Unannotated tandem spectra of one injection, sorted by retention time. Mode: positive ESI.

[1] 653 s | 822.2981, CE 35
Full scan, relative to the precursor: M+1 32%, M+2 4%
{"peakList": [[478.263, 9], [491.052, 12], [494.456, 14], [504.436, 11], [519.184, 22], [538.450, 30], [557.474, 11], [560.825, 20], [592.223, 12], [598.561, 28], [606.713, 14], [629.838, 100], [630.546, 9], [666.608, 11], [685.184, 14], [693.387, 28], [731.644, 19], [773.806, 16], [778.393, 62], [787.688, 38], [792.560, 18], [804.454, 29]]}

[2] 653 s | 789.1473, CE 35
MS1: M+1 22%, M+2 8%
{"peakList": [[437.282, 10], [473.054, 9], [494.111, 6], [526.280, 16], [562.801, 6], [585.493, 7], [593.902, 16], [595.906, 8], [627.123, 17], [633.886, 6], [652.259, 6], [674.276, 20], [702.394, 10], [705.057, 28], [727.470, 19], [742.384, 9], [743.022, 31], [744.335, 9], [745.171, 34], [753.372, 37], [771.379, 100], [772.505, 8]]}

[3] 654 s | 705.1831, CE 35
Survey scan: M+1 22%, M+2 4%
{"peakList": [[381.263, 16], [403.926, 20], [418.226, 51], [461.202, 16], [490.418, 23], [522.235, 19], [523.473, 23], [540.590, 12], [543.912, 21], [561.332, 12], [571.596, 12], [577.129, 13], [623.337, 41], [645.242, 15], [646.397, 58], [647.303, 21], [653.132, 12], [670.989, 12], [684.113, 20], [688.369, 58], [689.397, 100], [690.536, 14]]}

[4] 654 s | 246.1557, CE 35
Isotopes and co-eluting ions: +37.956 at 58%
{"peakList": [[111.848, 2], [113.983, 7], [115.034, 2], [116.007, 2], [140.102, 4], [157.044, 14], [158.110, 9], [175.033, 23], [186.157, 8], [187.142, 20], [204.087, 2], [211.115, 12], [212.110, 4], [228.093, 22], [229.161, 100], [236.788, 2]]}

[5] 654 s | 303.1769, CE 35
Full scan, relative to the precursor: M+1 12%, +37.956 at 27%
{"peakList": [[112.054, 2], [140.038, 2], [157.062, 10], [158.083, 2], [175.178, 6], [207.161, 1], [225.271, 2], [226.241, 2], [227.168, 1], [244.177, 5], [251.163, 2], [252.038, 3], [267.163, 17], [268.184, 12], [269.202, 7], [285.241, 40], [286.147, 100], [294.318, 1]]}

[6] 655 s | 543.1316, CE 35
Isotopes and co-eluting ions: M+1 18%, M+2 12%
{"peakList": [[167.068, 2], [290.753, 6], [305.056, 2], [357.998, 4], [374.148, 3], [374.766, 5], [396.264, 7], [397.066, 6], [405.339, 2], [411.279, 2], [414.313, 5], [415.280, 2], [453.988, 3], [457.122, 4], [458.560, 100], [472.188, 3], [482.905, 5], [497.055, 2], [499.283, 4], [524.145, 7], [525.184, 27], [526.344, 4]]}

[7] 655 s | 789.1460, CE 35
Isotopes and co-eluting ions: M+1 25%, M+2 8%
{"peakList": [[359.251, 11], [379.303, 9], [443.882, 13], [448.263, 19], [458.083, 8], [466.367, 13], [483.432, 12], [486.136, 17], [522.937, 13], [533.363, 13], [596.306, 26], [631.961, 14], [660.236, 13], [674.477, 16], [705.050, 12], [727.302, 31], [745.363, 48], [752.617, 10], [754.241, 25], [759.249, 11], [771.249, 100], [772.523, 17]]}

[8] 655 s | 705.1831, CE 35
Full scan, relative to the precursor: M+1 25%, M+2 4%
{"peakList": [[364.287, 31], [418.071, 64], [431.516, 33], [437.912, 23], [462.281, 31], [498.895, 31], [514.429, 28], [524.829, 32], [535.502, 23], [543.878, 66], [545.314, 28], [550.723, 27], [553.150, 24], [623.054, 80], [646.295, 41], [647.341, 82], [650.659, 26], [660.584, 30], [661.364, 24], [688.409, 61], [689.384, 100], [690.519, 26]]}

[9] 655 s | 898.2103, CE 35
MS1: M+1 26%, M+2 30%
{"peakList": [[379.342, 6], [418.951, 17], [461.269, 7], [470.526, 12], [520.766, 9], [563.021, 4], [580.933, 100], [614.372, 7], [623.165, 56], [641.159, 8], [652.859, 11], [705.329, 71], [718.402, 11], [730.004, 8], [742.806, 10], [743.455, 10], [801.406, 11], [811.425, 5], [855.758, 10], [862.439, 10], [879.630, 13], [880.420, 37]]}

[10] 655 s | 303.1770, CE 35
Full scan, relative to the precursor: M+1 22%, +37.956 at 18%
{"peakList": [[111.962, 2], [146.993, 1], [157.046, 11], [158.110, 3], [175.129, 6], [225.051, 2], [226.183, 2], [241.219, 2], [244.120, 5], [251.256, 1], [252.151, 1], [267.182, 20], [268.145, 9], [269.214, 9], [285.169, 40], [286.246, 100], [294.078, 2]]}

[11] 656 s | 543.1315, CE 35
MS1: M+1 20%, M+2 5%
{"peakList": [[290.773, 71], [324.906, 13], [350.232, 11], [358.246, 21], [374.757, 80], [382.105, 13], [386.462, 25], [390.666, 19], [396.369, 63], [411.003, 13], [414.198, 23], [454.033, 88], [459.372, 16], [472.342, 39], [481.928, 15], [482.870, 40], [483.506, 24], [491.655, 19], [499.226, 31], [524.366, 84], [525.300, 100], [526.259, 56]]}

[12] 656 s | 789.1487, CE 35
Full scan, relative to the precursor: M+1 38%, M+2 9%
{"peakList": [[403.303, 15], [489.422, 19], [558.112, 22], [595.727, 29], [596.466, 37], [604.262, 26], [609.089, 31], [616.128, 16], [625.480, 14], [626.563, 23], [632.433, 29], [642.853, 18], [660.319, 17], [673.504, 17], [704.985, 29], [710.386, 19], [736.142, 16], [744.524, 45], [745.432, 100], [758.468, 23], [771.540, 92], [772.417, 31]]}

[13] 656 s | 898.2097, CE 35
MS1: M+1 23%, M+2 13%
{"peakList": [[318.216, 11], [419.099, 26], [461.243, 20], [520.626, 15], [581.093, 49], [623.379, 17], [667.987, 15], [696.825, 19], [705.352, 100], [730.969, 10], [751.428, 22], [774.490, 11], [778.252, 26], [809.442, 21], [814.259, 13], [832.546, 10], [837.555, 10], [852.742, 14], [854.331, 46], [879.492, 44], [883.618, 11], [890.049, 20]]}

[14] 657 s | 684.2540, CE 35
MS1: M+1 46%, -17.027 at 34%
{"peakList": [[325.130, 10], [365.417, 8], [380.219, 6], [401.156, 9], [418.341, 5], [423.017, 6], [486.808, 37], [491.221, 43], [504.848, 42], [521.612, 11], [528.709, 5], [534.217, 5], [537.760, 8], [548.451, 7], [552.432, 9], [600.205, 56], [638.017, 36], [639.445, 10], [648.848, 100], [664.540, 7], [666.504, 53], [667.347, 14]]}

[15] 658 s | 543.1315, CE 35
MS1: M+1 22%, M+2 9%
{"peakList": [[227.152, 1], [267.098, 2], [289.280, 2], [290.807, 5], [349.304, 1], [354.334, 2], [374.432, 2], [375.036, 5], [381.224, 2], [396.332, 2], [411.018, 2], [414.239, 2], [454.062, 3], [458.045, 4], [458.784, 100], [472.215, 3], [483.281, 3], [498.458, 1], [508.381, 1], [524.874, 10], [525.571, 2], [530.937, 1]]}

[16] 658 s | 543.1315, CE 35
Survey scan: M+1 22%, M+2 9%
{"peakList": [[240.793, 14], [328.144, 11], [351.253, 63], [352.298, 18], [360.210, 25], [367.959, 16], [376.091, 11], [389.272, 42], [398.386, 19], [414.186, 34], [415.318, 12], [416.086, 11], [453.771, 31], [456.024, 15], [459.292, 53], [459.958, 100], [472.771, 12], [474.343, 17], [483.003, 18], [525.223, 70], [526.276, 81], [527.333, 15]]}

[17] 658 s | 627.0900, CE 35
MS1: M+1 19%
{"peakList": [[362.149, 3], [379.109, 3], [381.242, 3], [399.058, 3], [410.295, 9], [434.259, 7], [488.940, 3], [522.190, 2], [525.327, 3], [542.517, 35], [543.158, 43], [565.622, 4], [579.337, 3], [581.079, 4], [582.388, 100], [583.461, 24], [584.467, 2], [596.342, 3], [603.470, 3], [608.494, 23], [609.474, 8], [610.488, 3]]}

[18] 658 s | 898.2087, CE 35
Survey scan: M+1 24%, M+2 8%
{"peakList": [[392.740, 3], [419.021, 11], [461.102, 17], [521.040, 7], [542.242, 4], [580.900, 67], [623.180, 87], [636.318, 4], [652.279, 3], [653.111, 3], [683.035, 10], [704.852, 18], [705.474, 100], [725.003, 5], [742.695, 17], [743.380, 7], [814.062, 6], [814.787, 3], [854.316, 3], [860.559, 3], [875.998, 3], [879.384, 5]]}

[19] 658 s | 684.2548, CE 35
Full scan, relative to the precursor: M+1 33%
{"peakList": [[324.840, 24], [380.269, 18], [381.393, 12], [400.124, 12], [439.479, 12], [486.923, 32], [491.312, 36], [516.231, 15], [529.147, 21], [543.320, 16], [552.274, 9], [598.670, 15], [600.154, 100], [605.822, 15], [619.408, 12], [634.601, 22], [638.007, 29], [648.756, 66], [661.013, 13], [665.472, 23], [666.459, 37], [667.274, 24]]}

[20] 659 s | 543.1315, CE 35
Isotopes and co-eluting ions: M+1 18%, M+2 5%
{"peakList": [[305.014, 8], [350.974, 11], [359.941, 7], [381.332, 8], [382.285, 2], [389.080, 6], [395.976, 7], [396.983, 4], [407.053, 4], [412.471, 9], [414.443, 13], [424.479, 12], [428.192, 9], [445.129, 15], [454.059, 7], [459.710, 100], [483.185, 34], [485.267, 7], [509.197, 7], [525.145, 24], [526.457, 25], [527.456, 10]]}

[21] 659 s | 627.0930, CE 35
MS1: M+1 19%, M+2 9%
{"peakList": [[351.991, 3], [380.107, 4], [400.116, 4], [410.483, 4], [419.063, 4], [434.256, 5], [490.835, 3], [520.856, 4], [542.601, 100], [543.313, 63], [546.883, 2], [549.334, 2], [564.348, 3], [565.478, 6], [581.033, 100], [582.405, 50], [583.412, 22], [585.235, 2], [591.877, 7], [608.470, 19], [609.279, 23], [610.300, 9]]}

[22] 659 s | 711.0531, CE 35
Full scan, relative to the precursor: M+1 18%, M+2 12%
{"peakList": [[426.045, 12], [480.355, 19], [516.930, 21], [518.223, 26], [542.782, 28], [564.124, 10], [578.292, 14], [582.651, 24], [593.152, 10], [615.606, 14], [626.694, 36], [633.056, 34], [642.103, 27], [649.493, 15], [666.641, 12], [667.460, 37], [668.612, 19], [680.871, 22], [692.352, 27], [693.419, 76], [694.277, 11], [701.407, 100]]}

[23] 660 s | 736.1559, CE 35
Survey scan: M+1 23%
{"peakList": [[316.083, 11], [399.350, 5], [404.407, 23], [449.272, 17], [461.352, 43], [505.224, 28], [543.346, 100], [593.564, 8], [608.135, 16], [646.129, 43], [652.116, 99], [675.869, 12], [689.535, 31], [691.379, 49], [693.508, 29], [717.655, 76], [718.299, 46], [728.684, 6]]}

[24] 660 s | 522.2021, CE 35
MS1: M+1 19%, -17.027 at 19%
{"peakList": [[288.192, 8], [306.134, 12], [324.692, 9], [338.238, 13], [343.076, 13], [352.301, 24], [354.050, 17], [367.182, 10], [369.150, 9], [374.394, 19], [378.716, 14], [385.254, 11], [437.967, 83], [461.450, 11], [474.121, 13], [476.407, 13], [485.451, 8], [486.726, 69], [492.333, 23], [503.299, 21], [504.250, 100], [505.018, 28]]}

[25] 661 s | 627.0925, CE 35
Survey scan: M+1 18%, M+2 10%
{"peakList": [[363.092, 3], [380.191, 2], [382.083, 3], [410.393, 9], [433.841, 7], [434.508, 2], [458.471, 4], [463.332, 2], [511.826, 3], [525.486, 3], [537.234, 2], [542.675, 27], [543.294, 33], [552.464, 2], [564.364, 2], [580.996, 13], [582.386, 100], [583.421, 27], [585.552, 2], [608.476, 23], [609.397, 18], [610.415, 4]]}

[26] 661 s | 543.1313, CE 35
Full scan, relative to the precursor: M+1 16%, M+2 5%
{"peakList": [[299.005, 7], [328.072, 9], [351.346, 69], [362.118, 13], [363.275, 8], [370.112, 13], [375.785, 8], [381.219, 100], [388.408, 13], [391.866, 13], [398.886, 11], [416.337, 33], [428.203, 17], [429.280, 17], [454.237, 41], [459.660, 70], [472.131, 15], [483.190, 73], [484.295, 18], [499.188, 45], [500.242, 12], [525.504, 61]]}

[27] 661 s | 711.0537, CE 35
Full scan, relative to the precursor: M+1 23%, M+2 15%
{"peakList": [[411.757, 7], [412.755, 9], [458.535, 15], [479.455, 9], [502.866, 8], [512.357, 8], [517.545, 7], [518.276, 36], [542.569, 100], [543.311, 27], [544.870, 15], [574.759, 17], [604.539, 9], [626.039, 30], [626.786, 85], [664.419, 74], [665.019, 83], [666.665, 9], [667.931, 10], [692.405, 10], [693.535, 17], [701.792, 61]]}

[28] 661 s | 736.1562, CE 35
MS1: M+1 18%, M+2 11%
{"peakList": [[212.897, 2], [232.037, 100], [328.717, 2], [358.893, 2], [418.947, 32], [443.158, 2], [451.772, 2], [461.085, 8], [490.800, 7], [521.805, 5], [536.517, 2], [543.232, 52], [574.206, 3], [580.979, 20], [646.064, 2], [651.811, 23], [675.963, 3], [682.488, 3], [690.047, 2], [692.579, 2], [717.850, 4], [718.519, 5]]}

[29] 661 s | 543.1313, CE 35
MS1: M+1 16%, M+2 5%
{"peakList": [[292.869, 11], [352.142, 24], [360.766, 2], [374.690, 4], [376.833, 14], [382.182, 9], [383.225, 2], [390.177, 6], [399.030, 1], [430.300, 1], [458.331, 12], [459.050, 3], [460.731, 100], [461.429, 14], [484.228, 3], [486.428, 2], [490.063, 2], [522.270, 4], [523.886, 3], [527.524, 9], [528.373, 1], [536.575, 4]]}

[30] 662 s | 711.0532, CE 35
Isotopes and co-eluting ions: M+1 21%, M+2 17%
{"peakList": [[354.132, 19], [406.032, 16], [485.030, 19], [518.505, 18], [542.644, 60], [544.782, 25], [548.461, 18], [553.253, 24], [554.555, 16], [585.535, 17], [624.558, 51], [626.673, 76], [633.083, 25], [642.591, 30], [645.874, 37], [664.703, 12], [666.862, 31], [667.589, 19], [692.353, 34], [693.382, 100], [701.328, 30], [702.000, 41]]}

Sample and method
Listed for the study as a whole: food metagenome, blank sample
Mass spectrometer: LTQ-FT (Thermo Fisher Scientific)
Run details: food: Natto; organism: food metagenome
Data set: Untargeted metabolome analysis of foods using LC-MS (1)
